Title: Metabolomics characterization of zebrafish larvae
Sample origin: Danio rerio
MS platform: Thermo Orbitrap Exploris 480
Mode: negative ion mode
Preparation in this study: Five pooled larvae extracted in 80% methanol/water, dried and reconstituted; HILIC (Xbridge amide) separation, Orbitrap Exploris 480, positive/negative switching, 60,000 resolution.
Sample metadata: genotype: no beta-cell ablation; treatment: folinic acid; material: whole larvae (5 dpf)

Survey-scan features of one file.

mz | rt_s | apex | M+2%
185.028 | 264 | 2.4e6 | -
529.155 | 264 | 8.6e5 | 6
85.004 | 268 | 1.2e6 | -
293.078 | 269 | 9.9e5 | -
160.935 | 269 | 1.2e6 | -
294.084 | 270 | 4.2e7 | 1
589.176 | 270 | 1.1e6 | -
99.009 | 275 | 5.9e5 | -
85.004 | 276 | 1.0e6 | -
110.976 | 278 | 9.3e5 | -
80.965 | 278 | 8.3e5 | -
346.046 | 278 | 7.1e5 | 5
93.009 | 279 | 1.8e6 | -
80.965 | 283 | 7.7e5 | -
99.009 | 283 | 7.1e5 | -
85.004 | 284 | 7.9e5 | -
226.996 | 286 | 5.9e6 | 33
173.009 | 286 | 7.4e5 | -
99.009 | 291 | 6.0e5 | -
131.035 | 295 | 8.4e5 | -
151.071 | 296 | 3.4e6 | -
324.060 | 296 | 6.5e5 | -
85.004 | 297 | 6.3e5 | -
85.004 | 301 | 1.1e6 | -
131.035 | 301 | 1.6e6 | -
243.171 | 301 | 5.9e5 | -
280.105 | 304 | 7.2e5 | -
144.049 | 308 | 6.9e5 | -
144.036 | 316 | 3.9e6 | -
85.004 | 317 | 1.0e6 | -
135.031 | 318 | 9.2e6 | -
294.084 | 321 | 1.2e7 | 1
79.030 | 321 | 6.8e5 | -
85.004 | 323 | 9.2e5 | -
93.009 | 324 | 1.7e6 | -
172.958 | 324 | 5.9e5 | -
531.171 | 328 | 9.8e5 | -
92.035 | 329 | 7.2e5 | -
103.040 | 331 | 6.0e6 | 1
93.009 | 332 | 1.9e6 | -
92.034 | 333 | 1.7e6 | -
85.004 | 333 | 1.1e6 | -
236.079 | 336 | 6.9e7 | 1
234.063 | 336 | 1.6e7 | 3
89.024 | 336 | 9.3e6 | -
473.165 | 336 | 3.2e6 | 4
92.034 | 336 | 2.1e6 | -
243.062 | 336 | 1.5e6 | -
237.076 | 336 | 9.5e5 | -
189.040 | 336 | 9.1e5 | -
821.545 | 336 | 8.7e5 | -
471.149 | 336 | 8.1e5 | -
399.128 | 336 | 6.1e5 | -
93.009 | 337 | 1.8e6 | -
79.030 | 347 | 5.9e5 | -
85.004 | 348 | 7.7e5 | -
162.042 | 348 | 6.4e6 | -
151.026 | 348 | 3.6e6 | -
160.031 | 348 | 3.2e6 | -
186.052 | 348 | 2.0e6 | -
173.047 | 348 | 6.4e5 | -
85.004 | 349 | 7.8e5 | -
93.009 | 350 | 1.7e6 | -
187.098 | 352 | 3.1e6 | 1
183.016 | 352 | 2.2e6 | -
92.035 | 352 | 1.3e6 | -
157.037 | 358 | 3.5e6 | -
85.004 | 361 | 8.1e5 | -
847.560 | 363 | 9.5e5 | -
85.004 | 369 | 1.3e6 | -
502.157 | 371 | 1.1e6 | 7
254.080 | 371 | 1.1e6 | 33
218.103 | 372 | 3.4e7 | 1
228.131 | 372 | 9.7e6 | -
437.214 | 372 | 1.6e6 | -
227.127 | 372 | 1.6e6 | -
173.082 | 372 | 1.6e6 | -
447.241 | 372 | 9.4e5 | -
160.062 | 373 | 1.5e6 | -
132.012 | 373 | 1.1e6 | 6
346.089 | 374 | 2.4e7 | 2
343.064 | 374 | 8.9e5 | -
234.019 | 374 | 7.4e5 | -
260.023 | 374 | 6.6e5 | -
182.032 | 374 | 2.9e7 | 1
355.162 | 374 | 4.6e6 | 2
139.026 | 374 | 2.4e6 | -
201.041 | 374 | 2.3e6 | -
286.087 | 374 | 1.4e6 | 5
88.004 | 374 | 7.2e5 | -
93.009 | 375 | 1.5e6 | -
85.004 | 375 | 1.1e6 | -
121.033 | 376 | 6.2e6 | -
173.009 | 376 | 5.1e6 | -
167.021 | 376 | 1.1e6 | -
197.032 | 376 | 9.7e5 | -
129.019 | 376 | 8.9e5 | -
152.060 | 376 | 6.8e5 | -
146.046 | 376 | 1.4e6 | -
400.115 | 377 | 1.1e6 | -
128.035 | 378 | 4.5e6 | -
117.019 | 378 | 9.1e5 | -
196.064 | 378 | 8.1e5 | -
93.009 | 380 | 1.2e6 | -
202.029 | 380 | 7.1e5 | -
76.040 | 380 | 1.0e6 | -
117.019 | 381 | 1.3e6 | 30
121.033 | 382 | 3.7e7 | 1
120.029 | 382 | 2.7e6 | -
220.958 | 383 | 9.0e5 | -
226.099 | 384 | 9.8e5 | -
76.040 | 384 | 9.3e5 | -
120.029 | 386 | 1.6e6 | -
250.058 | 388 | 6.8e5 | -
267.074 | 390 | 1.6e6 | -
272.090 | 390 | 9.9e5 | -
175.025 | 391 | 8.1e6 | 1
226.996 | 391 | 2.6e6 | 33
208.986 | 391 | 7.7e5 | 37
121.033 | 394 | 7.1e6 | -
150.042 | 394 | 6.2e6 | -
502.157 | 396 | 7.7e5 | 6
93.009 | 397 | 8.5e5 | -
85.004 | 398 | 1.0e6 | -
203.083 | 399 | 1.1e7 | 1
182.032 | 399 | 3.5e6 | 1
178.037 | 399 | 2.4e6 | -
236.079 | 401 | 6.7e6 | 1
164.072 | 404 | 2.3e7 | -
147.045 | 404 | 5.9e5 | -
180.053 | 404 | 9.3e5 | -
93.009 | 406 | 7.6e5 | -
201.041 | 406 | 7.0e5 | -
145.014 | 408 | 1.9e6 | -
150.031 | 408 | 8.0e5 | -
130.087 | 409 | 1.2e7 | -
85.004 | 409 | 1.1e6 | -
165.005 | 410 | 9.9e6 | 1
155.002 | 410 | 6.5e5 | -
167.021 | 412 | 2.9e7 | 1
335.049 | 412 | 6.2e6 | 1
256.094 | 412 | 9.2e5 | -
166.013 | 412 | 8.8e5 | -
282.084 | 413 | 1.6e6 | -
287.101 | 413 | 1.1e6 | -
173.009 | 414 | 7.0e5 | -
175.025 | 415 | 7.0e5 | -
121.033 | 416 | 1.1e7 | -
364.101 | 416 | 8.7e5 | -
120.029 | 416 | 7.8e5 | -
164.058 | 416 | 5.9e5 | -
85.004 | 417 | 1.1e6 | -
196.073 | 419 | 8.4e7 | -
393.153 | 419 | 5.1e6 | 3
252.074 | 419 | 3.2e6 | -
194.068 | 419 | 2.9e6 | 18
238.095 | 419 | 1.7e6 | -
197.070 | 419 | 9.5e5 | -
154.062 | 419 | 9.5e5 | -
236.079 | 419 | 8.9e5 | -
209.080 | 419 | 7.3e5 | -
148.044 | 420 | 4.6e6 | -
176.093 | 422 | 9.4e5 | -
93.009 | 423 | 8.4e5 | -
210.077 | 424 | 4.8e6 | -
297.146 | 425 | 1.1e6 | -
415.105 | 425 | 7.8e5 | -
203.056 | 426 | 8.5e7 | 1
393.153 | 426 | 3.7e6 | -
179.056 | 426 | 2.0e6 | -
171.030 | 426 | 1.7e6 | -
400.136 | 426 | 1.1e6 | -
276.055 | 426 | 7.6e5 | -
163.040 | 426 | 7.0e5 | -
245.043 | 426 | 6.1e5 | -
180.067 | 427 | 9.1e7 | -
418.584 | 427 | 2.7e6 | -
361.140 | 427 | 1.3e6 | -
418.082 | 427 | 1.2e6 | -
85.004 | 427 | 1.7e6 | -
124.007 | 429 | 1.8e7 | 4
116.072 | 429 | 2.4e6 | -
135.030 | 429 | 1.6e6 | -
321.087 | 429 | 7.8e5 | -
188.056 | 429 | 6.2e5 | -
396.575 | 429 | 3.6e6 | -
396.074 | 429 | 1.7e6 | -
249.022 | 429 | 1.7e6 | -
101.024 | 429 | 1.1e6 | -
207.015 | 429 | 8.7e5 | -
122.086 | 430 | 2.5e6 | -
114.020 | 431 | 8.0e5 | -
174.041 | 431 | 9.3e7 | 1
130.051 | 431 | 6.1e5 | -
152.047 | 432 | 4.5e6 | -
134.036 | 432 | 7.1e5 | -
122.086 | 433 | 3.1e6 | -
116.072 | 433 | 5.4e6 | -
103.040 | 433 | 4.5e6 | -
175.048 | 433 | 1.7e6 | -
